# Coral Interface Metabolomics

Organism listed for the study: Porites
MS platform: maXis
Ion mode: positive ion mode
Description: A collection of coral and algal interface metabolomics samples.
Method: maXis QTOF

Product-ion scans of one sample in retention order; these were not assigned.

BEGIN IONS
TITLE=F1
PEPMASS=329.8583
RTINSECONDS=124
149.0579 999
105.0295 236
95.0924 116
256.9155 110
224.0749 107
150.0617 102
117.0778 97
172.9642 97
252.9007 95
249.0617 93
130.9939 92
143.9353 92
203.9645 92
246.0060 92
END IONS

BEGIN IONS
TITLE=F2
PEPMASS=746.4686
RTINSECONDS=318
370.2277 999
469.3059 513
253.1518 493
371.2321 240
197.1325 237
385.2240 237
404.2059 226
344.1978 224
470.2948 205
271.1668 194
379.2063 187
469.8707 187
169.0391 180
360.2186 169
END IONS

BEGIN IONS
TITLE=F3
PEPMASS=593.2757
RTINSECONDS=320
495.3040 999
513.3169 749
496.3121 417
435.2877 406
514.3136 395
477.2961 359
225.1685 259
269.1893 246
478.2945 178
436.2982 176
109.1049 174
435.2149 162
281.2289 160
386.3313 151
END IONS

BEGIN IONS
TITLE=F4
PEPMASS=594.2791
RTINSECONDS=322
495.3066 999
513.3195 719
496.3082 425
514.3199 273
453.2958 233
435.2834 228
515.3250 155
436.2969 141
454.3026 115
497.3170 107
372.1705 98
531.3130 97
196.1000 88
227.1987 83
END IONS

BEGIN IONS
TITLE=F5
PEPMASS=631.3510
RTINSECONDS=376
631.3445 999
337.1020 459
559.3450 330
595.3253 282
574.3415 267
537.3730 246
109.0983 210
154.0827 201
573.3341 194
210.1007 188
338.1040 183
211.1046 172
177.1126 165
221.2106 158
END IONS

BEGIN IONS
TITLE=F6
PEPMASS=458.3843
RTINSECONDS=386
458.3850 999
398.2705 208
240.1090 140
299.1720 124
162.0984 123
107.0797 116
190.1099 111
144.1065 106
428.6657 106
455.2714 101
253.1954 97
287.0970 97
145.0612 95
336.0873 95
END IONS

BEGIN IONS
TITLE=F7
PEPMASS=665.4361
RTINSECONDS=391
371.2175 999
373.2285 708
317.2059 631
343.2211 523
369.2016 399
337.0974 265
372.1693 249
372.2222 242
370.2087 235
318.2167 213
374.2404 185
295.1719 183
211.1006 174
349.2236 162
END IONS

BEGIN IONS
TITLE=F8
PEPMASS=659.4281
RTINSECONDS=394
341.2086 999
342.2085 190
337.1024 145
343.2193 145
365.2054 111
317.2089 107
363.1896 92
339.1865 66
277.2219 62
341.2613 52
318.1969 50
367.2208 43
262.8796 40
300.1934 38
END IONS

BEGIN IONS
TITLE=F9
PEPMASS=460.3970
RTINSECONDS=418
460.3954 999
131.0894 214
339.1637 146
367.2968 146
391.1328 135
389.1482 127
133.1000 125
225.1593 121
207.1194 114
426.3176 114
125.0628 112
236.2519 112
120.9925 110
405.4174 110
END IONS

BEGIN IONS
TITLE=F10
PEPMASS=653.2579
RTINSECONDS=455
566.2483 999
567.2451 626
568.2611 375
369.2874 360
565.2410 345
593.2328 324
337.2691 263
653.2643 220
325.2556 218
594.2224 209
569.2588 205
621.2396 199
494.2174 194
551.2366 194
END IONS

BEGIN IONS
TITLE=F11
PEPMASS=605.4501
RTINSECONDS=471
325.2091 999
326.2143 233
230.9437 113
539.3147 107
374.2165 106
295.1408 100
520.2357 90
244.8968 89
121.0711 85
140.1373 85
165.0665 85
591.2530 85
139.0709 83
264.1310 83
END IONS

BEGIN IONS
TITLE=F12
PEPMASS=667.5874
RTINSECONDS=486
339.2877 999
337.1020 193
340.2862 179
338.1085 169
374.2708 154
182.0348 125
352.3004 113
232.8243 111
337.2617 110
391.2389 101
334.2925 99
434.6869 95
517.1859 95
304.8198 92
END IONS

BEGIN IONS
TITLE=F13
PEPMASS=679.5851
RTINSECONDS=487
351.2871 999
352.2896 268
203.0599 112
390.2992 112
334.2703 106
374.2684 105
333.9142 102
373.2678 99
355.1092 97
221.0647 95
116.0690 92
261.2222 92
450.2072 91
338.7812 89
END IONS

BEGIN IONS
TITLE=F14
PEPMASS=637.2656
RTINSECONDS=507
550.2562 999
551.2625 212
637.2667 209
565.2856 181
149.0202 122
501.2243 118
124.0802 110
468.2872 109
566.2956 108
164.1160 105
209.1016 97
352.2801 96
406.8728 96
340.0786 94
END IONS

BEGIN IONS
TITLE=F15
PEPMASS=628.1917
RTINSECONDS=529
355.0688 999
357.0711 485
223.0611 457
359.0296 305
225.0502 253
356.0743 241
285.0070 223
281.0541 213
286.0557 194
121.0995 175
380.0960 175
163.1489 170
299.0973 166
267.0076 163
END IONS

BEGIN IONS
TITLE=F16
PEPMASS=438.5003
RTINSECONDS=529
438.5019 999
149.1374 132
281.2480 119
95.0922 113
332.1540 111
237.1567 110
177.1616 103
379.1897 102
258.1495 100
242.2812 97
436.2825 97
254.8702 93
235.1436 87
315.1608 81
END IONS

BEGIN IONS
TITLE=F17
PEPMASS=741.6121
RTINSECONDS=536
741.6122 999
365.7752 340
364.8267 318
380.3118 305
369.7760 275
367.7817 265
370.7481 200
418.7832 180
254.8221 174
371.7755 174
167.0369 164
472.8358 154
312.7915 152
424.7802 152
END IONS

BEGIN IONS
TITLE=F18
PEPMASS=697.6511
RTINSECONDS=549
360.3228 999
361.3245 309
362.3215 138
168.0349 60
360.2179 60
251.0480 56
198.8595 54
166.0949 52
222.0972 51
115.0368 50
184.8911 48
399.0381 48
82.9544 47
360.4022 46
END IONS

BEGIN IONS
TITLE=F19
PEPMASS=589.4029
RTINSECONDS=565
589.4025 999
546.3929 571
419.1446 387
147.0042 364
467.5462 350
392.2376 308
543.6592 304
149.0940 290
373.2180 281
184.8886 276
445.3653 276
548.4857 276
587.5415 272
196.8616 267
END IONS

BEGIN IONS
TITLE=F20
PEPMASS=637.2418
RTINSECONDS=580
521.3224 999
522.3151 408
523.3349 255
523.3063 203
261.2131 191
161.0691 162
445.3855 148
265.0569 138
285.9527 138
202.8592 136
521.7896 134
142.9345 131
277.1801 131
142.9546 129
END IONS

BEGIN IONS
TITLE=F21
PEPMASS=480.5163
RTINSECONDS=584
480.5131 999
284.2912 148
242.2843 135
256.2626 127
138.8994 94
228.0744 93
477.8548 92
88.0719 90
295.1485 90
173.1318 89
102.0889 85
240.2658 84
229.2514 81
254.2780 80
END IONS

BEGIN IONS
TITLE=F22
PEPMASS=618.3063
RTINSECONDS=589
521.3223 999
522.3281 382
142.9392 242
523.3218 138
419.3864 126
524.2614 123
524.3436 116
240.0835 98
517.7275 98
189.1648 97
168.0376 96
164.9314 94
521.2071 94
235.1562 91
END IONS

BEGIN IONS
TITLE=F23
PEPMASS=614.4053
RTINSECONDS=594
521.3229 999
419.3879 451
469.3233 197
481.3134 195
167.0386 172
420.3871 172
152.0016 156
107.0802 150
151.0185 147
307.1669 147
73.8919 145
109.0963 139
469.1902 137
499.3384 135
END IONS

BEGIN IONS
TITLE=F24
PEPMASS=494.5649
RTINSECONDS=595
494.5636 999
89.0597 69
423.8055 67
439.2808 65
209.0782 63
85.0975 61
184.8968 61
197.0291 61
295.0902 61
151.0057 59
232.1300 59
270.3008 59
113.0689 57
309.1034 57
END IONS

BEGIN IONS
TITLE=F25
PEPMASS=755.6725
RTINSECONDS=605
432.6931 999
488.6544 718
490.6517 477
492.6528 412
430.6949 395
434.6939 361
254.8176 324
436.6833 294
196.8711 279
372.7407 271
428.7025 241
256.8096 232
486.6519 226
374.7411 202
END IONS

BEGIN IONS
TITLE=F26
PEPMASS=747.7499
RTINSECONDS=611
372.7353 999
374.7327 839
427.7317 609
430.6961 518
376.7280 381
428.6948 351
425.7310 331
370.7390 271
371.7720 269
254.8249 256
258.8167 234
423.7424 217
314.7775 206
480.7373 204
END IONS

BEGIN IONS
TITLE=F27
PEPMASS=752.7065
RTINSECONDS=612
430.6931 999
432.6914 744
488.6538 510
490.6505 463
374.7348 385
486.6531 363
434.6966 349
429.7321 345
428.6998 253
372.7416 214
489.6676 206
487.6923 200
427.7268 185
428.7331 173
END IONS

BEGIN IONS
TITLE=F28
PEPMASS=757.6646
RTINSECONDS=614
488.6544 999
490.6502 764
434.6871 627
492.6505 599
430.6949 581
546.6111 406
432.6859 386
544.6117 277
254.8182 241
372.7393 229
258.8155 225
312.7852 213
486.6547 181
256.8186 173
END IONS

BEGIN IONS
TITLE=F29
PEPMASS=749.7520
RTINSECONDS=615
430.6990 999
432.6918 551
428.7050 484
372.7367 315
425.7417 308
374.7383 283
429.7238 267
427.7343 206
256.8226 194
370.7339 179
483.7040 167
485.6965 151
376.7333 148
196.8684 146
END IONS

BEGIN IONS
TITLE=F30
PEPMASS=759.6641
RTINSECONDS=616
546.6058 999
490.6560 943
548.6038 755
488.6569 633
486.6612 607
254.8237 470
550.6153 448
372.7396 429
428.7085 418
374.7388 359
432.6945 340
312.7776 333
545.6639 281
430.6875 278
END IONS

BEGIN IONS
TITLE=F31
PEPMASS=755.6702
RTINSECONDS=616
432.6895 999
430.6948 733
488.6541 694
490.6545 601
434.6892 524
428.7020 477
546.6177 467
374.7351 339
544.6179 309
254.8222 296
258.8185 203
436.6896 177
385.7527 170
487.7022 167
END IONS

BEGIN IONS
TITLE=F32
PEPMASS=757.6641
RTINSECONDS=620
490.6522 999
432.6967 406
488.6588 335
492.6502 287
430.6925 285
544.6146 242
256.8244 223
434.6907 204
436.6866 192
198.8607 188
487.6942 182
548.6124 170
374.7364 157
486.6583 155
END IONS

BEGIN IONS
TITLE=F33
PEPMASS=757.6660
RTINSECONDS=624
490.6511 999
546.6133 645
434.6867 514
432.6940 488
430.7047 377
428.6874 374
486.6582 343
254.8231 333
314.7696 318
436.6962 284
198.8647 276
380.7872 258
545.6451 256
374.7342 248
END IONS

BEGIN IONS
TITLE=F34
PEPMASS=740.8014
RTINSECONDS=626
367.7821 999
364.8210 482
365.7851 450
425.7408 405
420.7832 371
475.7859 366
366.8222 353
256.8176 350
369.7752 319
372.7358 294
476.7351 291
422.7861 260
473.7859 257
314.7747 253
END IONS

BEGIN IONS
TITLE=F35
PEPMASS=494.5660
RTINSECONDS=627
494.5652 999
198.8532 68
271.3075 56
365.1637 54
193.0927 52
140.9038 51
203.0038 50
265.0668 50
182.9024 49
367.2026 49
377.2509 49
479.4952 49
258.8156 48
351.2027 48
END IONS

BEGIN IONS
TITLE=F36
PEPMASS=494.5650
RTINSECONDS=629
494.5668 999
85.0994 95
483.1844 81
293.0180 76
153.0353 75
423.4297 74
127.0763 73
205.1106 73
137.0952 70
290.1057 70
434.4550 70
439.2415 70
473.4199 68
242.2769 66
END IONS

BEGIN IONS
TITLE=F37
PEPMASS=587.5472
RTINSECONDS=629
587.5474 999
132.8940 132
169.0393 128
229.1897 121
256.8140 117
196.8704 110
301.1762 106
421.1420 106
347.2682 104
265.1377 102
514.1886 100
256.8427 98
475.1560 98
481.8569 97
END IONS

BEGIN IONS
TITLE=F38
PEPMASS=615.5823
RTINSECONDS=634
615.5795 999
312.3204 219
196.8625 210
198.8594 182
374.7365 173
82.9459 168
200.0835 161
277.2441 161
443.0596 159
388.2268 156
314.7789 154
265.9034 152
124.0895 147
191.0574 145
END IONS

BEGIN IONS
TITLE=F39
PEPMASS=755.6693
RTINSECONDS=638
488.6560 999
490.6523 935
434.6899 798
432.6918 796
486.6561 705
430.6969 575
546.6126 549
258.8171 466
374.7357 466
485.6940 400
256.8209 353
370.7425 350
539.6714 294
376.7278 275
END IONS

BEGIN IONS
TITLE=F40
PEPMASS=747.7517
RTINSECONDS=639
372.7370 999
430.6958 895
428.7005 821
427.7396 704
374.7345 583
425.7441 485
369.7788 399
376.7300 370
478.7454 331
432.6894 303
370.7350 295
371.7749 264
483.6937 256
429.7328 245
END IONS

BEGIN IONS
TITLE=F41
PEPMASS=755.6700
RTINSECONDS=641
490.6554 999
434.6912 811
432.6910 594
488.6531 583
254.8253 401
256.8211 297
372.7369 276
485.7036 275
428.7009 269
430.6996 267
486.6557 257
374.7389 256
258.8192 250
544.6183 209
END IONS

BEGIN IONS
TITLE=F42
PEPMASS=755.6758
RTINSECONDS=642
432.6909 999
488.6598 956
490.6507 941
430.6973 881
434.6891 505
256.8167 306
485.6952 306
486.6613 302
544.6180 294
374.7361 238
254.8247 223
428.6971 180
372.7313 163
483.6944 151
END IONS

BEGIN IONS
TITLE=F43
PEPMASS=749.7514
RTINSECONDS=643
430.6967 999
432.6940 979
372.7380 852
374.7366 749
428.7028 509
376.7329 392
427.7397 392
370.7414 357
488.6515 310
254.8244 279
316.7798 217
482.7446 209
312.7785 206
486.6584 177
END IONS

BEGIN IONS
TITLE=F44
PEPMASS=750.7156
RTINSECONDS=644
430.6963 999
374.7389 854
428.6998 555
432.6961 539
483.7020 337
372.7384 335
434.6856 289
427.7406 280
431.7343 258
254.8207 256
376.7334 255
423.7346 253
480.7471 201
478.7535 184
END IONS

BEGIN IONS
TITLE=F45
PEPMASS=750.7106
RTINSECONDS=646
430.6954 999
428.6976 759
432.6905 609
374.7276 470
427.7385 453
372.7346 437
434.6871 388
486.6601 369
488.6506 328
483.7018 277
196.8619 254
428.7527 236
485.6958 228
429.7374 224
END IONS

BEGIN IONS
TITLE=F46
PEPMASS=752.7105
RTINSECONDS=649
430.6964 999
432.6932 909
488.6612 837
486.6562 536
485.6945 437
434.6891 359
374.7390 338
428.6970 336
487.6888 288
376.7361 261
254.8214 246
482.7274 235
483.7068 230
372.7404 217
END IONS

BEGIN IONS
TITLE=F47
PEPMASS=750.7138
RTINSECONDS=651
432.6920 999
430.6970 909
434.6853 546
486.6603 411
485.6968 386
483.6991 382
488.6579 382
374.7371 359
427.7384 315
428.6965 309
425.7345 306
429.7399 294
376.7310 283
372.7410 258
END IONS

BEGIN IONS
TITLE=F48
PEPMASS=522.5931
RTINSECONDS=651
522.5990 999
298.3521 154
520.5668 133
140.8982 129
230.1780 119
159.1147 118
198.8615 112
356.2310 107
147.0138 102
105.0243 101
89.0580 99
218.0079 98
104.0061 95
172.9829 95
END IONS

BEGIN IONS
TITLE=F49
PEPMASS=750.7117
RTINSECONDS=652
430.6953 999
428.6953 617
374.7340 472
434.6833 397
372.7332 393
483.7013 377
432.6878 371
488.6534 371
376.7298 330
429.7388 312
427.7360 267
485.6940 252
480.7404 247
482.7336 215
END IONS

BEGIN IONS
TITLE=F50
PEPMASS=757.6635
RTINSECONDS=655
490.6530 999
488.6567 770
546.6175 726
492.6509 705
432.6931 588
434.6903 516
548.6111 409
486.6620 365
430.6971 361
258.8117 353
372.7290 327
485.6974 269
428.7002 252
544.6114 239
END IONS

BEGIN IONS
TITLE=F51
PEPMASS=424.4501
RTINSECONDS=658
424.4500 999
200.2005 358
172.1679 204
298.2197 187
261.0071 176
88.0724 162
312.3234 162
177.0933 157
173.1055 154
387.1639 151
255.2424 140
363.0841 138
146.0658 135
257.2663 127
END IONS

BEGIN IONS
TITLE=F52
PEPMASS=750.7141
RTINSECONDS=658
432.6914 999
430.6928 995
428.6974 673
372.7427 617
374.7350 615
488.6548 465
483.7011 408
376.7322 395
429.7368 395
486.6599 391
254.8218 367
434.6832 352
485.6940 278
370.7399 274
END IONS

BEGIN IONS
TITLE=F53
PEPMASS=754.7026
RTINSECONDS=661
488.6552 999
490.6507 903
430.6934 594
434.6913 531
432.6908 458
256.8150 431
486.6535 424
546.6091 381
372.7356 281
485.6966 267
487.6917 255
429.7302 199
312.7768 183
374.7350 183
END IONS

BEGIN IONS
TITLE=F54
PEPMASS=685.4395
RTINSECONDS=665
685.4360 999
552.3278 142
395.1868 104
553.3434 87
80.9449 79
415.1888 78
665.4669 77
495.2718 76
258.8408 73
164.9224 71
189.0377 70
397.1929 68
497.2621 64
308.1379 63
END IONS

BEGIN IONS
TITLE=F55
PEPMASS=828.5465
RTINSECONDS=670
166.0953 999
165.1122 198
162.0960 165
166.1239 158
163.0984 142
167.0944 136
362.8234 109
420.2452 103
124.0865 102
138.9074 102
548.6221 102
152.8903 95
235.1019 95
316.7593 92
END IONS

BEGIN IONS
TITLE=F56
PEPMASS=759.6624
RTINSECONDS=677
548.6113 999
488.6564 905
546.6095 653
430.6989 565
432.6925 461
428.6984 446
372.7328 410
544.6129 401
198.8593 392
256.8152 386
258.8052 322
378.7345 316
254.8165 313
312.7751 295
END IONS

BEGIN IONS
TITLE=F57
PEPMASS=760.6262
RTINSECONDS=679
548.6121 999
490.6534 989
546.6124 952
434.6875 799
430.6947 738
432.6884 677
256.8195 674
254.8199 660
550.6070 528
314.7791 444
428.6969 433
544.6044 308
372.7353 291
370.7445 284
END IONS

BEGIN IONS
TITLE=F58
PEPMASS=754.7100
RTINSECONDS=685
490.6516 999
432.6898 955
488.6559 759
430.6971 554
434.6892 478
486.6541 380
372.7349 319
492.6551 311
254.8213 264
487.6918 233
436.6841 216
429.7286 176
488.7328 176
483.6939 172
END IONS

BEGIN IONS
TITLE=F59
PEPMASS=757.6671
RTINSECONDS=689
490.6536 999
488.6540 914
372.7424 460
546.6165 423
430.6978 397
548.6177 397
434.6931 388
432.6946 364
436.6893 299
428.6966 290
374.7317 260
258.8109 242
256.8215 223
544.6188 223
END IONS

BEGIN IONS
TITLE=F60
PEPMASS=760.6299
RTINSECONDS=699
548.6155 999
490.6530 953
546.6168 610
492.6512 572
256.8213 554
430.6978 528
488.6523 461
374.7312 456
544.6156 443
434.6953 368
552.6026 360
254.8254 332
428.6973 306
258.8155 291
END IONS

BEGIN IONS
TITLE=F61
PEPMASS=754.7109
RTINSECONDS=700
488.6552 999
434.6948 901
490.6560 888
432.6951 821
485.7001 620
430.6949 618
256.8184 612
486.6558 509
254.8193 445
546.6174 416
544.6173 355
372.7405 350
376.7293 334
318.7737 329
END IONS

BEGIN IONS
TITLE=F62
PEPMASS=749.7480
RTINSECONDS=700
430.6997 999
432.6915 933
374.7365 852
372.7449 648
428.6957 614
478.7357 493
488.6582 378
427.7437 349
429.7365 346
485.6996 344
426.7682 268
425.7494 255
434.6944 228
480.7383 223
END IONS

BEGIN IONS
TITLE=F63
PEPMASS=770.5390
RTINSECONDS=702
608.5721 999
548.6180 766
664.5316 724
606.5733 686
610.5664 576
604.5784 531
550.6108 512
546.6213 500
488.6577 447
544.6209 400
666.5296 391
552.6063 375
662.5370 337
432.7025 330
END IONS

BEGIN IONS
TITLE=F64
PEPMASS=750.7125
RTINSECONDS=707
430.6978 999
488.6555 555
432.6932 551
428.6984 511
254.8226 491
374.7418 442
486.6599 386
434.6911 360
425.7431 324
372.7349 318
314.7845 291
483.6941 262
427.7404 244
482.7430 238
END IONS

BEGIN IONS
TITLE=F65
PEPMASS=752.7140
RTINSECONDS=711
432.6912 999
430.6979 936
488.6559 673
434.6906 410
486.6577 379
428.7008 330
376.7319 320
483.7059 286
374.7361 284
429.7251 273
256.8209 265
485.7466 231
490.6518 231
372.7352 223
END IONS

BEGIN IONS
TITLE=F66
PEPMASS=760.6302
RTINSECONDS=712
490.6526 999
256.8185 868
488.6527 851
546.6188 794
548.6123 757
492.6507 752
430.6979 599
254.8246 475
432.6936 438
550.6114 396
494.6551 371
316.7844 366
370.7422 366
544.6141 326
END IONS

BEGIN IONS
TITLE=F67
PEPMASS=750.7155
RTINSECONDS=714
430.6992 999
432.6927 561
254.8221 391
434.6930 382
372.7361 371
428.6991 333
486.6576 308
488.6560 280
427.7441 229
374.7368 224
483.7046 217
376.7326 180
370.7335 176
316.7871 170
END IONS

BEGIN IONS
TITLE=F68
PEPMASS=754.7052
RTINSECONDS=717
432.6911 999
490.6531 812
434.6966 761
430.6955 513
436.6847 358
487.6886 334
372.7373 318
486.6516 313
485.7074 269
376.7293 238
544.6152 229
374.7370 225
254.8205 223
370.7412 191
END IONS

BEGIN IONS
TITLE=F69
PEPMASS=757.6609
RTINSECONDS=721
490.6523 999
488.6537 753
548.6079 624
430.6989 584
546.6092 528
432.6921 513
434.6872 460
372.7389 406
428.6912 284
486.6565 249
544.6160 225
254.8226 216
256.8182 205
196.8598 203
END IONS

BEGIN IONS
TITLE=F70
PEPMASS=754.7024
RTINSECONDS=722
432.6887 999
488.6521 957
430.6911 797
256.8192 508
436.6979 394
254.8205 339
434.6876 336
376.7291 271
488.7230 252
196.8612 249
258.8146 247
487.6911 239
198.8622 229
429.7494 227
END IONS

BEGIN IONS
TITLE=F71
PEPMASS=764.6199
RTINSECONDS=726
548.6115 999
490.6573 964
550.6104 837
256.8156 825
434.6865 619
608.5758 520
494.6505 479
488.6527 453
552.6064 439
486.6552 421
372.7360 410
604.5712 386
606.5703 372
376.7345 360
END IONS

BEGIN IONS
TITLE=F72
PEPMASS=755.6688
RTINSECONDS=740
488.6544 999
434.6906 911
432.6919 899
546.6139 500
430.7004 447
486.6685 410
256.8165 374
372.7365 369
544.6144 324
485.6956 301
436.6990 258
254.8204 253
376.7320 237
540.6897 225
END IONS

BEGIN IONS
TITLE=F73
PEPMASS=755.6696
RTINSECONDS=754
432.6953 999
488.6557 979
486.6526 748
434.6901 672
430.6951 648
492.6525 599
546.6125 592
374.7413 493
485.6905 430
428.7081 347
436.6890 284
544.6105 284
370.7403 268
397.7577 251
END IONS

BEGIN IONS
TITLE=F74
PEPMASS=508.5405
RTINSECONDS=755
508.5433 999
284.3021 151
337.1511 129
299.3532 117
267.0762 106
364.2550 106
274.0244 103
258.8115 101
189.0172 99
257.2563 96
271.3228 94
348.1754 92
443.2365 90
275.0850 89
END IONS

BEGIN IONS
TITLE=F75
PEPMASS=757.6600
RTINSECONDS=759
490.6516 999
546.6130 606
488.6508 573
428.6970 516
258.8151 389
432.6958 373
434.6814 348
548.6085 297
254.8191 274
256.8191 274
430.6918 250
485.6869 237
97.9021 201
494.6533 192
END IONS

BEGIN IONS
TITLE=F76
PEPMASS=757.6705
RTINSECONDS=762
432.6917 999
488.6520 880
546.6049 625
256.8215 510
254.8193 481
430.6966 481
486.6561 469
376.7272 452
434.6876 448
314.7849 395
316.7693 378
372.7399 378
548.6069 374
487.7124 358
END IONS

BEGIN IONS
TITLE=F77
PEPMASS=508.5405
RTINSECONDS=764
508.5402 999
256.2604 183
257.2735 101
148.9326 88
82.9447 78
162.0502 78
80.9436 76
256.2809 73
471.1858 72
482.2534 71
124.8706 70
79.0518 66
391.1642 66
233.0252 65
END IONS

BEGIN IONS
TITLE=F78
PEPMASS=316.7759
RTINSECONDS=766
82.9420 999
256.1153 845
80.9446 672
238.1049 481
88.1150 450
256.1490 432
131.0694 419
315.2048 395
109.0014 382
271.1241 382
107.0838 370
278.1443 364
160.0013 358
265.1251 358
END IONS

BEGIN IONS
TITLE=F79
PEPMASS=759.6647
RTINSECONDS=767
490.6536 999
548.6102 643
488.6536 564
546.6121 528
434.6895 511
550.6065 476
432.6937 413
544.6094 413
503.1123 308
314.7827 289
430.6973 265
254.8250 260
372.7308 260
370.7456 222
END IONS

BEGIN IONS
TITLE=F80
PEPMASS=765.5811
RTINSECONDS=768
254.8194 999
548.6152 618
256.8184 601
608.5653 577
606.5637 420
372.7355 417
488.6549 411
432.6935 397
550.6114 361
428.6965 334
370.7362 306
552.6036 298
258.8139 295
546.6148 295
END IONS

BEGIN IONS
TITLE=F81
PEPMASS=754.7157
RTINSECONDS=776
488.6546 999
490.6544 518
432.6956 484
434.6922 484
258.8164 326
430.6943 300
544.6140 290
486.6539 257
200.8546 208
376.7240 206
372.7400 201
196.8658 195
256.8230 184
312.7821 182
END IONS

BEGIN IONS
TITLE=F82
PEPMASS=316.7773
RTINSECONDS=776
198.8677 999
80.9470 903
256.1360 632
140.9042 570
315.1729 553
213.1079 440
197.1864 412
279.1737 372
260.0843 350
288.1732 350
247.0998 339
216.0932 333
196.8683 327
243.1440 327
END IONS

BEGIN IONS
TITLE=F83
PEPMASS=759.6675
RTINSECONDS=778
490.6516 999
488.6508 680
492.6526 575
430.6938 558
546.6146 497
548.6088 466
434.6932 435
258.8156 339
432.6987 290
428.6995 254
436.6815 252
486.6581 250
550.6219 234
256.8220 230
END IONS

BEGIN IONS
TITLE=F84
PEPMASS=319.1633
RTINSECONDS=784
319.1622 999
213.1109 480
107.0587 267
237.1113 244
236.1008 191
278.1398 134
242.0488 125
204.1227 124
230.0800 124
120.0754 122
261.1204 120
238.1073 117
287.7859 113
113.0959 104
END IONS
